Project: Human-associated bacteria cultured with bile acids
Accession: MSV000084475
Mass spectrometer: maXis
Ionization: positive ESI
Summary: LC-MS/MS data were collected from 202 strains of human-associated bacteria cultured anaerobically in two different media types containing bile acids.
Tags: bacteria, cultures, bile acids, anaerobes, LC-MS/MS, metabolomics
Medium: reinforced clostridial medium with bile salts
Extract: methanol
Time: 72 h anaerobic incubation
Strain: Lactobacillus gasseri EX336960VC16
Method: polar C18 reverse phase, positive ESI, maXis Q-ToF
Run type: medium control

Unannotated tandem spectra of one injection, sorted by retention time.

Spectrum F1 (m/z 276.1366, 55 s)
Less abundant (10–40 %):
187.0956 / 161.0563 / 143.0426 / 88.0205 / 84.0251
Abundant (> 40 %):
258.1232 / 230.1280 / 143.1030 / 136.0608 / 129.0876 / 110.0525 / 91.0359 / 86.0776 / 84.0615

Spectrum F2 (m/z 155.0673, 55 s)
Low abundance (≤ 10 %):
153.0504 / 128.0720 / 125.0554 / 114.0240 / 112.0590 / 110.0438 / 99.0450 / 98.0408 / 83.0530
Less abundant (10–40 %):
127.0703 / 99.0734 / 85.0208
Abundant (> 40 %):
155.0676 / 82.0455

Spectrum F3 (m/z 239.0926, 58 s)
Low abundance (≤ 10 %):
193.0820 / 137.0618 / 129.0854 / 124.0291 / 110.0530 / 91.0364 / 84.9404 / 84.0613
Less abundant (10–40 %):
182.0669 / 165.0396 / 147.0320 / 123.0283 / 119.0325
Abundant (> 40 %):
136.0605

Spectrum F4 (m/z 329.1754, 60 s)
Less abundant (10–40 %):
175.1053 / 169.1207 / 161.0605 / 158.0772 / 156.0721 / 116.0552 / 110.0543 / 86.0771 / 86.0410 / 84.0618 / 84.0252
Abundant (> 40 %):
155.0687 / 127.0711 / 113.0538

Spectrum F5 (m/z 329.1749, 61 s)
Low abundance (≤ 10 %):
272.1512 / 156.0645 / 128.0733
Less abundant (10–40 %):
187.0566 / 175.1085 / 169.1172 / 158.0794 / 129.0875 / 113.0539 / 110.0548 / 86.0776 / 84.0602
Abundant (> 40 %):
155.0669 / 127.0704

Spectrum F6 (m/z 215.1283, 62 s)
Low abundance (≤ 10 %):
132.0673 / 129.0823 / 127.0712 / 122.0556 / 117.0572 / 98.0421 / 86.0762 / 85.0661 / 83.0402 / 82.0444
Less abundant (10–40 %):
125.0557 / 110.0528 / 84.0615
Abundant (> 40 %):
116.0536

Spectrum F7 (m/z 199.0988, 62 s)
Low abundance (≤ 10 %):
181.0879 / 179.1241 / 166.0474 / 154.0922 / 128.9363 / 125.0560 / 120.0627 / 111.0550 / 93.0266 / 84.0254 / 83.0413
Less abundant (10–40 %):
153.0883 / 86.0772
Abundant (> 40 %):
110.0537

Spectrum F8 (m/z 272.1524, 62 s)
Less abundant (10–40 %):
258.1469 / 197.1177 / 130.0341 / 119.0339 / 110.0534 / 102.0362 / 86.0778 / 84.0259
Abundant (> 40 %):
187.0956 / 136.0598 / 129.0865 / 127.0706 / 91.0362 / 84.0613

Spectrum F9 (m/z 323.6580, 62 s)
Less abundant (10–40 %):
315.1967 / 175.1050 / 175.0783 / 173.0794 / 155.0672 / 147.0986 / 129.0860 / 127.0707 / 104.0354 / 102.0385 / 86.0781 / 84.0619 / 84.0257
Abundant (> 40 %):
244.1552

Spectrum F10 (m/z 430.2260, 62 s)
Less abundant (10–40 %):
300.1122 / 298.1033 / 283.0838 / 241.0722 / 230.1024 / 212.0923 / 204.0926 / 183.1009 / 157.0869 / 141.0894 / 129.0870 / 110.0538
Abundant (> 40 %):
203.0912 / 86.0764

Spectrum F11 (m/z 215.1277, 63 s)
Low abundance (≤ 10 %):
156.0608 / 129.0845 / 127.0698 / 127.0377 / 110.0551 / 96.0298 / 93.0266 / 88.0210
Less abundant (10–40 %):
125.0546 / 86.0778 / 84.0619
Abundant (> 40 %):
116.0542

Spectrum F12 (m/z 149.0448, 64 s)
Low abundance (≤ 10 %):
134.0690 / 131.0368 / 119.0019 / 107.0330 / 105.0249 / 102.0298 / 95.0313 / 93.0507
Less abundant (10–40 %):
104.0410 / 91.0362 / 78.0221
Abundant (> 40 %):
103.0368 / 79.0338 / 77.0186

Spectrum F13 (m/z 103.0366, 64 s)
Low abundance (≤ 10 %):
88.9868 / 78.0219 / 75.0000
Less abundant (10–40 %):
103.0364 / 95.0306
Abundant (> 40 %):
77.0186

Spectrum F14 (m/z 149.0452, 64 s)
Low abundance (≤ 10 %):
107.0295 / 94.0530 / 93.0515 / 84.0250 / 78.0234
Less abundant (10–40 %):
105.0267 / 104.0375 / 95.0301 / 91.0351
Abundant (> 40 %):
103.0375 / 79.0339 / 77.0184

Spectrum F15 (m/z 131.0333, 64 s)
Low abundance (≤ 10 %):
104.0384 / 78.0223
Less abundant (10–40 %):
105.0289 / 95.0310
Abundant (> 40 %):
103.0366 / 77.0182

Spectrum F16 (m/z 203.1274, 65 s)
Less abundant (10–40 %):
185.0256 / 138.0363 / 135.0618 / 128.0389 / 121.0632 / 112.0938 / 103.0346 / 93.0493 / 85.0207 / 81.0338
Abundant (> 40 %):
132.0867 / 120.0630 / 86.0769 / 84.0611

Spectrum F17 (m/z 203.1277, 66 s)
Low abundance (≤ 10 %):
159.0802 / 157.0609 / 130.0479 / 113.0431 / 112.0958 / 110.0580 / 98.9622 / 96.0284 / 91.0363 / 84.9422
Less abundant (10–40 %):
132.0881 / 120.0642 / 84.0616
Abundant (> 40 %):
86.0777

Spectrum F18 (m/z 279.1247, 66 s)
Less abundant (10–40 %):
147.0970 / 136.0490 / 129.0866 / 116.0511 / 114.0769 / 112.0706 / 93.0489 / 87.0797 / 87.0389 / 85.0649
Abundant (> 40 %):
120.0634 / 86.0785 / 86.0422 / 84.0612

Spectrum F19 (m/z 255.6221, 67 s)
Less abundant (10–40 %):
235.1116 / 230.1292 / 197.1143 / 196.1042 / 167.1042 / 156.0636 / 129.0876 / 125.0530 / 120.0626 / 86.0778 / 84.0614 / 83.0424
Abundant (> 40 %):
195.1006 / 110.0537

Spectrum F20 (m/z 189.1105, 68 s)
Low abundance (≤ 10 %):
157.0976 / 144.0733 / 138.0423 / 129.9629 / 129.0862 / 120.0650 / 118.9266 / 110.0539 / 103.0378 / 87.0806 / 85.0502
Less abundant (10–40 %):
132.0862 / 84.0600
Abundant (> 40 %):
86.0770

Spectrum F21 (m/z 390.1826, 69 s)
Low abundance (≤ 10 %):
226.1081 / 171.0625 / 129.0874 / 110.0543 / 86.0407
Less abundant (10–40 %):
259.0838 / 241.0712 / 215.1246 / 148.0475 / 130.0335 / 120.0630 / 102.0341 / 84.0249
Abundant (> 40 %):
86.0775

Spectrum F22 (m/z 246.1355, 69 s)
Less abundant (10–40 %):
212.0829 / 181.0828 / 129.0859 / 124.0220 / 110.0536 / 98.0053 / 87.0361 / 85.0214 / 84.0617
Abundant (> 40 %):
166.0732 / 141.0873 / 113.0904 / 110.0069 / 86.0761

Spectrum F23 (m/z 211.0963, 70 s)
Low abundance (≤ 10 %):
183.1313 / 175.1079 / 167.0997 / 148.0077 / 103.0355 / 98.0068
Less abundant (10–40 %):
129.0862 / 120.0638 / 86.0407 / 84.9420 / 84.0619
Abundant (> 40 %):
211.0958 / 114.0384 / 98.0412

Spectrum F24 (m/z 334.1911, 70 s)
Low abundance (≤ 10 %):
166.0719 / 102.0380
Less abundant (10–40 %):
157.1206 / 143.1070 / 142.1076 / 130.0344 / 129.0897 / 120.0642 / 110.0540 / 101.0530 / 84.0621 / 84.0252
Abundant (> 40 %):
187.1316 / 86.0775

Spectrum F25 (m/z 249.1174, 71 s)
Less abundant (10–40 %):
167.0780 / 142.0904 / 141.0874 / 132.0852 / 120.0630 / 110.0057 / 104.0354 / 87.0809 / 84.0248
Abundant (> 40 %):
150.0424 / 129.0877 / 110.0542 / 86.0771 / 84.0607

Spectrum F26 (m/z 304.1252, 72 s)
Less abundant (10–40 %):
227.1017 / 215.0745 / 201.1108 / 187.1350 / 155.0653 / 142.1087 / 141.0886 / 136.0460 / 129.0853 / 110.0538 / 84.0262
Abundant (> 40 %):
127.0699 / 86.0772 / 84.0611

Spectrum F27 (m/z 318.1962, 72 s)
Low abundance (≤ 10 %):
201.1127 / 170.0305 / 159.0635 / 113.0569 / 110.0536 / 87.0805 / 84.0250
Less abundant (10–40 %):
215.1281 / 185.1519 / 143.1026 / 128.0907 / 84.0615
Abundant (> 40 %):
173.1155 / 86.0776

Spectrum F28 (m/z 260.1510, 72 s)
Low abundance (≤ 10 %):
132.0878 / 129.0862 / 127.0735 / 120.0624 / 114.0765 / 110.0523 / 102.0389 / 87.0812 / 75.0339
Less abundant (10–40 %):
197.1147 / 143.1026 / 84.0615 / 84.0254
Abundant (> 40 %):
86.0770

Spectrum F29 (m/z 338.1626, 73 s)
Less abundant (10–40 %):
258.1456 / 241.0717 / 157.0934 / 148.0454 / 136.0605 / 129.0867 / 112.0696 / 86.0770
Abundant (> 40 %):
286.1423 / 241.1199 / 130.0342 / 102.0371 / 84.0615 / 84.0252

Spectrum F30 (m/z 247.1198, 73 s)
Less abundant (10–40 %):
212.0783 / 181.0819 / 133.0184 / 124.0225 / 113.0911 / 110.0547 / 110.0064 / 104.0339 / 98.0058 / 84.0612 / 84.0256
Abundant (> 40 %):
166.0720 / 141.0869 / 86.0776

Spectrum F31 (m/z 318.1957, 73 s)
Low abundance (≤ 10 %):
219.1217 / 215.1261 / 201.1113 / 174.1177 / 128.0907 / 116.0536 / 110.0541 / 87.0373 / 84.0600 / 84.0245
Less abundant (10–40 %):
185.1512 / 143.1029
Abundant (> 40 %):
173.1154 / 86.0773

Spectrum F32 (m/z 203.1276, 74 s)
Low abundance (≤ 10 %):
157.1180 / 136.0134 / 130.0813 / 91.0339 / 84.0612
Less abundant (10–40 %):
132.0871 / 120.0624 / 87.0805
Abundant (> 40 %):
86.0771

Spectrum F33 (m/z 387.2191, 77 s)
Low abundance (≤ 10 %):
216.1323 / 171.0632 / 155.1029 / 129.0870 / 128.0918 / 86.0407
Less abundant (10–40 %):
215.1281 / 197.1188 / 110.0545 / 101.0523 / 86.0775 / 84.0250
Abundant (> 40 %):
187.0949 / 173.1149

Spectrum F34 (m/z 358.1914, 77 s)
Less abundant (10–40 %):
261.1380 / 189.1089 / 181.0851 / 148.0454 / 132.0851 / 130.0346 / 110.0558 / 84.0618
Abundant (> 40 %):
189.0767 / 183.1375 / 143.1009 / 129.0872 / 86.0771 / 86.0408

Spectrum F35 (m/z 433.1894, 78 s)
Less abundant (10–40 %):
320.1702 / 187.0943 / 183.1041 / 173.0435 / 148.0475 / 143.1032 / 143.0653 / 129.0849 / 86.0404 / 84.0608
Abundant (> 40 %):
171.0633 / 147.0642 / 130.0339 / 86.0772

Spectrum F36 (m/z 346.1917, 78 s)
Low abundance (≤ 10 %):
202.1135 / 181.0829 / 156.0618 / 129.0838 / 84.0635
Less abundant (10–40 %):
201.1122 / 185.1531 / 110.0542 / 102.0375 / 87.0822 / 84.0249
Abundant (> 40 %):
227.0913 / 116.0537 / 86.0775

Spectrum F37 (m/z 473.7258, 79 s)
Less abundant (10–40 %):
388.6686 / 302.0896 / 244.0725 / 227.0970 / 212.0971 / 186.1121 / 183.1411 / 177.0715 / 171.0624 / 157.1187 / 129.0868 / 101.0558
Abundant (> 40 %):
143.1027 / 86.0771

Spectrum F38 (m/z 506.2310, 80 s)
Less abundant (10–40 %):
355.1438 / 308.1268 / 247.0979 / 246.0835 / 228.0779 / 198.0971 / 180.0917 / 155.0672 / 147.0609 / 86.0384
Abundant (> 40 %):
307.1235 / 279.1250 / 216.1151 / 150.0780

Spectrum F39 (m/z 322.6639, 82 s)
Less abundant (10–40 %):
187.0610 / 173.1145 / 171.0654 / 159.0617 / 143.0666 / 136.0601 / 129.0858 / 120.0639 / 116.0533 / 84.0619
Abundant (> 40 %):
175.1070 / 143.1035 / 86.0768 / 86.0414

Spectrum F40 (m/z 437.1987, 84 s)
Low abundance (≤ 10 %):
280.1103 / 226.1082 / 195.0680 / 187.0608 / 137.0641 / 130.0695 / 129.0862 / 127.0697 / 84.0263
Less abundant (10–40 %):
354.1759 / 207.1017 / 84.0634
Abundant (> 40 %):
203.0911 / 136.0600

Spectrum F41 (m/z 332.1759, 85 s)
Low abundance (≤ 10 %):
201.1115 / 133.0450 / 132.0845 / 130.0340 / 129.0857 / 110.0533
Less abundant (10–40 %):
215.1277 / 155.0688 / 102.0373 / 90.0356 / 84.0609 / 84.0246
Abundant (> 40 %):
201.0750 / 86.0778

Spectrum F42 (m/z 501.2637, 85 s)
Less abundant (10–40 %):
307.1221 / 291.1290 / 279.1332 / 241.0698 / 216.1118 / 212.0944 / 185.1137 / 145.0822 / 129.0852 / 87.0357
Abundant (> 40 %):
283.0879 / 203.0920 / 157.1202 / 86.0774

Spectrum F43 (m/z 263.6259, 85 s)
Low abundance (≤ 10 %):
251.1419 / 228.1056 / 209.0910 / 197.1170 / 166.0490 / 156.0624 / 132.0861 / 102.0370 / 93.0278
Less abundant (10–40 %):
143.1035 / 86.0773
Abundant (> 40 %):
227.1033 / 110.0539 / 84.0248

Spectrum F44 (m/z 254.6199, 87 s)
Low abundance (≤ 10 %):
251.1400 / 238.1148 / 223.1427 / 211.1110 / 143.1031 / 111.0547 / 95.0440
Less abundant (10–40 %):
227.1043 / 166.0476 / 129.0893 / 86.0768 / 84.0612
Abundant (> 40 %):
110.0543 / 84.0257

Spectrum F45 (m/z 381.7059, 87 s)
Less abundant (10–40 %):
380.1882 / 257.1252 / 240.1208 / 215.1270 / 181.0813 / 156.0601 / 137.0629 / 127.0696 / 119.0335 / 110.0546 / 84.0617 / 84.0249
Abundant (> 40 %):
136.0593 / 129.0864

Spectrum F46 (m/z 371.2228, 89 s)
Less abundant (10–40 %):
277.1072 / 260.1787 / 147.0973 / 127.0687 / 120.0666 / 101.0543 / 84.0239
Abundant (> 40 %):
371.2277 / 198.1197 / 197.1194 / 130.0705 / 129.0837 / 86.0770 / 84.0613

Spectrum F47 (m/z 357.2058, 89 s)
Less abundant (10–40 %):
261.1346 / 244.1178 / 216.1164 / 189.0750 / 187.0959 / 185.1528 / 171.0972 / 156.0597 / 148.0431 / 147.0615 / 84.0609 / 84.0252
Abundant (> 40 %):
129.0864 / 86.0761

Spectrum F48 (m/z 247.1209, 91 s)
Low abundance (≤ 10 %):
201.1106 / 201.0904 / 184.1555 / 171.1063 / 143.1045 / 125.0571 / 107.0339 / 104.0366 / 97.9732
Less abundant (10–40 %):
120.0614 / 116.0537 / 84.0615
Abundant (> 40 %):
132.0871 / 86.0768

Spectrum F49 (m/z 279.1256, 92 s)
Low abundance (≤ 10 %):
158.0126 / 137.0618 / 129.0875 / 120.0646 / 114.0362 / 110.0540 / 86.0775 / 84.0606
Less abundant (10–40 %):
119.0324 / 116.0539 / 91.0347
Abundant (> 40 %):
136.0605

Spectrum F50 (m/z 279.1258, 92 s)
Low abundance (≤ 10 %):
279.1245 / 158.0125 / 137.0638 / 130.0175 / 120.0637 / 112.0044 / 110.0533 / 84.0619
Less abundant (10–40 %):
119.0330 / 116.0530 / 91.0357
Abundant (> 40 %):
136.0606

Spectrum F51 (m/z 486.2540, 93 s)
Less abundant (10–40 %):
244.1208 / 225.1120 / 208.0979 / 187.0951 / 172.0623 / 157.0822 / 148.0467 / 129.0886 / 127.0682 / 110.0572 / 86.0777 / 84.0637 / 84.0266
Abundant (> 40 %):
245.1058

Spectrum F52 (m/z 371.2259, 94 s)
Less abundant (10–40 %):
187.0975 / 169.1173 / 155.0652 / 136.0574 / 129.0536 / 127.0734 / 110.0548
Abundant (> 40 %):
371.2216 / 197.1169 / 147.0982 / 130.0702 / 129.0857 / 86.0775 / 84.0603

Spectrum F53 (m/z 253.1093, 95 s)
Low abundance (≤ 10 %):
194.9915 / 167.0751 / 149.0475 / 131.0339 / 130.0462 / 129.0868 / 121.0680 / 84.0251
Less abundant (10–40 %):
166.0708 / 162.0787 / 86.0766 / 84.0607
Abundant (> 40 %):
120.0647 / 110.0547

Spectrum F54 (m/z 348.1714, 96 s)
Less abundant (10–40 %):
339.1330 / 321.1187 / 291.1080 / 136.0596 / 129.0512 / 86.0399
Abundant (> 40 %):
252.1011 / 244.1166 / 235.0698 / 147.0622 / 120.0649 / 110.0529 / 86.0763 / 84.0247

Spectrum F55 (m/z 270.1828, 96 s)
Low abundance (≤ 10 %):
205.0266 / 136.0602 / 120.0677 / 112.0715
Less abundant (10–40 %):
270.1844 / 212.1382 / 183.1368 / 166.1108 / 129.0854 / 110.0541 / 98.0403 / 86.0786 / 83.0387
Abundant (> 40 %):
211.1335

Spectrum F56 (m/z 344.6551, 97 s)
Less abundant (10–40 %):
244.1080 / 235.1039 / 200.0995 / 183.0996 / 171.0626 / 166.0474 / 111.0544 / 86.0770 / 84.0617 / 84.0251
Abundant (> 40 %):
229.1062 / 227.0946 / 199.0954 / 110.0537

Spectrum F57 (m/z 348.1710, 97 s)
Less abundant (10–40 %):
291.1141 / 244.1152 / 217.1223 / 185.1532 / 173.1141 / 145.0482 / 130.0338 / 129.0844
Abundant (> 40 %):
339.1318 / 252.0970 / 207.0750 / 147.0624 / 110.0545 / 86.0774

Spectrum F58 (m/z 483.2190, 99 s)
Less abundant (10–40 %):
452.1735 / 354.1288 / 332.1473 / 317.1385 / 258.1109 / 245.1745 / 242.1424 / 225.1113 / 185.0768 / 141.0896 / 120.0622 / 110.0444 / 86.0777
Abundant (> 40 %):
245.1034

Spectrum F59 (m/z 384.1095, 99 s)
Low abundance (≤ 10 %):
240.1291
Less abundant (10–40 %):
234.0535 / 215.1263 / 206.0567 / 192.0405 / 188.0468 / 162.0627 / 137.0652 / 129.0859 / 119.0326 / 91.0377 / 84.0615
Abundant (> 40 %):
252.0629 / 136.0600

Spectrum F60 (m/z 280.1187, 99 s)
Low abundance (≤ 10 %):
182.0474 / 172.0625 / 158.0113 / 110.0531 / 84.0617
Less abundant (10–40 %):
200.0576 / 175.0732 / 137.0641 / 120.0654 / 119.0327 / 116.0539 / 112.0044 / 91.0346
Abundant (> 40 %):
136.0604

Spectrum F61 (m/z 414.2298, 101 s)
Less abundant (10–40 %):
269.1539 / 268.1560 / 169.0858 / 158.0802 / 147.0595 / 127.0740 / 110.0507 / 86.0405 / 84.0592 / 84.0249
Abundant (> 40 %):
187.0974 / 155.0671 / 130.0349 / 86.0783

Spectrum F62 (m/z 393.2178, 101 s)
Less abundant (10–40 %):
357.1951 / 355.1782 / 339.1915 / 321.1690 / 281.1530 / 231.1337 / 196.1176 / 168.0898 / 129.0879 / 110.0520
Abundant (> 40 %):
309.1732 / 230.1269 / 164.0916 / 86.0781

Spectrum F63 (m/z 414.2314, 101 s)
Less abundant (10–40 %):
286.1459 / 251.1055 / 244.1196 / 187.0941 / 156.0703 / 130.0336 / 120.0682 / 110.0546 / 104.0364 / 84.0243
Abundant (> 40 %):
155.0685 / 147.0617 / 127.0697 / 86.0778

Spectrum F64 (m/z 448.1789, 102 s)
Less abundant (10–40 %):
355.1821 / 285.0760 / 252.1126 / 217.1164 / 209.0779 / 181.1227 / 170.0461 / 166.0722 / 132.0640 / 130.0445 / 112.0599 / 86.0779
Abundant (> 40 %):
330.2059 / 159.0758

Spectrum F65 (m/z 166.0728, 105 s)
Low abundance (≤ 10 %):
123.0773 / 122.0541 / 121.0613 / 118.9502 / 105.0440 / 104.0388 / 95.0493 / 93.0392 / 91.0373 / 77.0199
Less abundant (10–40 %):
84.9410
Abundant (> 40 %):
120.0639 / 103.0371

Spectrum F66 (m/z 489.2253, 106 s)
Less abundant (10–40 %):
373.1674 / 245.1022 / 245.0659 / 217.0737 / 204.0924 / 185.0813 / 141.0540 / 102.0373 / 101.0537 / 86.0768 / 84.0620
Abundant (> 40 %):
203.0894 / 140.0555 / 129.0849

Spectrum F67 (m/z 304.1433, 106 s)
Less abundant (10–40 %):
195.0604 / 189.1108 / 188.0361 / 185.1525 / 183.1070 / 145.0453 / 136.0601 / 132.0871 / 129.0866 / 127.0718 / 127.0327 / 84.0627
Abundant (> 40 %):
143.1019 / 86.0772

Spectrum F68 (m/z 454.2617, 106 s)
Low abundance (≤ 10 %):
333.1317 / 275.1327
Less abundant (10–40 %):
416.1802 / 378.1913 / 331.2133 / 244.1235 / 231.1372 / 216.1327 / 187.0930 / 155.0672 / 102.0363 / 84.0633
Abundant (> 40 %):
215.1279 / 129.0877

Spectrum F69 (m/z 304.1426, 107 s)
Less abundant (10–40 %):
245.1225 / 244.1347 / 217.1236 / 215.9657 / 189.1091 / 159.0991 / 145.0422 / 132.0853 / 117.0513 / 110.0542 / 87.0832 / 83.0421
Abundant (> 40 %):
143.1028 / 86.0777

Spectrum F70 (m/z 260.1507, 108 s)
Less abundant (10–40 %):
258.1023 / 244.1521 / 195.0650 / 157.0989 / 154.0685 / 133.0876 / 116.0578 / 110.0531 / 101.0522 / 84.0613 / 84.0232
Abundant (> 40 %):
143.1031 / 132.0846 / 86.0771

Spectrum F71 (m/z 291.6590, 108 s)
Less abundant (10–40 %):
260.1389 / 240.1213 / 181.1218 / 169.1176 / 166.0693 / 143.1040 / 136.0583 / 120.0662 / 86.0764 / 84.0617 / 84.0249
Abundant (> 40 %):
215.1267 / 129.0878 / 110.0548

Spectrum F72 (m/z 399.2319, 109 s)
Less abundant (10–40 %):
382.2064 / 187.0974 / 175.1064 / 136.0610 / 127.0731 / 122.0430 / 115.0690 / 84.0615
Abundant (> 40 %):
399.2329 / 197.1177 / 158.0782 / 129.0870 / 116.0551 / 86.0761

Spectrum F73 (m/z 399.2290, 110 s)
Less abundant (10–40 %):
175.1031 / 171.0631 / 155.0683 / 154.0685 / 129.0863 / 128.0584 / 86.0774 / 84.0627
Abundant (> 40 %):
399.2316 / 197.1172 / 158.0785 / 127.0711 / 116.0527 / 84.0267

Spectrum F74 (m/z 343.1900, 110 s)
Less abundant (10–40 %):
309.1396 / 244.1569 / 227.1015 / 173.0790 / 156.0676 / 143.1046 / 130.0692 / 86.0411
Abundant (> 40 %):
155.0668 / 129.0861 / 127.0704 / 110.0540 / 86.0774 / 84.0610

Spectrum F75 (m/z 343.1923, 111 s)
Less abundant (10–40 %):
173.0791 / 147.0971 / 145.0329 / 138.0763 / 130.0694 / 110.0541 / 101.0547 / 86.0779 / 84.0243 / 83.0400
Abundant (> 40 %):
155.0676 / 129.0861 / 127.0703 / 84.0614

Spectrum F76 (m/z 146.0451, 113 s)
Low abundance (≤ 10 %):
142.0532 / 129.0292 / 127.0396 / 92.0382 / 84.0583 / 77.0171
Less abundant (10–40 %):
119.0532 / 116.0396 / 115.0376
Abundant (> 40 %):
144.0640 / 143.0585 / 118.0484 / 117.0406 / 91.0353

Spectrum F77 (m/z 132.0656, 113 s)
Low abundance (≤ 10 %):
128.0309 / 122.0021 / 95.0301 / 92.0297 / 88.9307 / 77.0200
Less abundant (10–40 %):
132.0641 / 106.0446 / 103.0357 / 89.0195 / 84.9406
Abundant (> 40 %):
130.0487 / 117.0398 / 115.0374

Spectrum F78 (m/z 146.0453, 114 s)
Low abundance (≤ 10 %):
146.0453 / 142.0509 / 128.0342 / 127.0386 / 119.0522 / 92.0383
Less abundant (10–40 %):
144.0641 / 143.0571 / 116.0378 / 115.0364
Abundant (> 40 %):
118.0482 / 117.0415 / 91.0353

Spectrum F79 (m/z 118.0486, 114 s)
Low abundance (≤ 10 %):
115.0367 / 103.0350 / 102.0284 / 92.0388 / 78.9652 / 77.0214
Less abundant (10–40 %):
118.0487 / 90.0273 / 89.0203
Abundant (> 40 %):
91.0355

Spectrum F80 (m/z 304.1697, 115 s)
Low abundance (≤ 10 %):
287.1414 / 172.1008 / 86.0766
Less abundant (10–40 %):
304.1689 / 246.1204 / 200.0948 / 175.0732 / 129.0870 / 120.0653 / 98.0416 / 91.0349 / 84.0606
Abundant (> 40 %):
245.1184 / 217.1220

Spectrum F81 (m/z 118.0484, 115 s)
Low abundance (≤ 10 %):
103.0368 / 102.0167 / 92.0377 / 77.0178
Less abundant (10–40 %):
118.0484 / 115.0374 / 90.0266 / 89.0206
Abundant (> 40 %):
91.0349

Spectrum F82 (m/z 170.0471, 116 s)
Low abundance (≤ 10 %):
143.0491 / 141.0440 / 130.0542 / 126.0773 / 100.0543 / 90.8840 / 85.0226 / 84.0617 / 78.9778
Less abundant (10–40 %):
116.0419 / 84.9413
Abundant (> 40 %):
170.0470 / 142.0475 / 115.0370

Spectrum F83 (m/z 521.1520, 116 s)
Low abundance (≤ 10 %):
374.1747 / 305.1271 / 277.0934 / 263.1590 / 188.0558 / 148.0119 / 104.9850
Less abundant (10–40 %):
519.2530 / 259.0847 / 245.0489 / 217.0533 / 148.0451 / 84.0261
Abundant (> 40 %):
146.0128

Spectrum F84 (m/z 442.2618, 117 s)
Low abundance (≤ 10 %):
329.1897 / 306.1752 / 279.0491 / 214.0850 / 187.1315 / 129.0885 / 115.0695 / 84.0593
Less abundant (10–40 %):
231.1065 / 213.0747 / 185.1523 / 133.0454 / 86.0771
Abundant (> 40 %):
230.1016

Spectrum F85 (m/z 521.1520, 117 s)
Low abundance (≤ 10 %):
203.0926 / 147.0198
Less abundant (10–40 %):
245.0479 / 241.0715 / 213.0783 / 188.0593 / 187.0599 / 155.0696 / 130.0344 / 102.0381 / 100.0059
Abundant (> 40 %):
259.0825 / 217.0575 / 146.0123

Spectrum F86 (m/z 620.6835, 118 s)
Low abundance (≤ 10 %):
537.1732 / 455.9807 / 415.9695 / 289.9357 / 262.0873 / 130.0353
Less abundant (10–40 %):
558.0236 / 541.0018 / 477.9861 / 393.9667 / 201.1120 / 188.0570 / 147.0618
Abundant (> 40 %):
540.0007

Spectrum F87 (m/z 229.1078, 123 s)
Low abundance (≤ 10 %):
183.1016 / 181.0823 / 169.0851 / 138.0765 / 128.9323 / 118.0718 / 117.0580 / 113.0908 / 108.0620 / 85.0266 / 84.0625
Abundant (> 40 %):
116.0538 / 86.0774 / 84.0249

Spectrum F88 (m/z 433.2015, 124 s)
Low abundance (≤ 10 %):
241.1047 / 227.0703 / 205.0884 / 167.0692 / 159.0771 / 147.0433 / 144.0668 / 143.1063 / 115.0687 / 86.0757 / 84.0611
Less abundant (10–40 %):
189.0622 / 146.0445
Abundant (> 40 %):
188.0578

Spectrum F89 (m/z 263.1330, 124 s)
Low abundance (≤ 10 %):
139.0714 / 134.0827 / 110.0595 / 98.0428
Less abundant (10–40 %):
244.1587 / 195.0631 / 157.1184 / 150.0464 / 129.0890 / 120.0632 / 116.9714 / 84.0621 / 84.0252
Abundant (> 40 %):
86.0763

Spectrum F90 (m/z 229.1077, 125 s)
Low abundance (≤ 10 %):
206.9608 / 158.0019 / 155.1010 / 141.0830 / 138.0767 / 136.9784 / 117.0565 / 110.0556 / 87.0822
Less abundant (10–40 %):
183.1003 / 118.0692
Abundant (> 40 %):
116.0543 / 86.0776 / 84.0250

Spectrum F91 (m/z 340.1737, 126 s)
Less abundant (10–40 %):
288.1028 / 249.0885 / 244.1213 / 227.0919 / 155.0800 / 147.0621 / 130.0338 / 120.0639 / 86.0416
Abundant (> 40 %):
323.1387 / 305.1280 / 266.1149 / 110.0540 / 86.0777
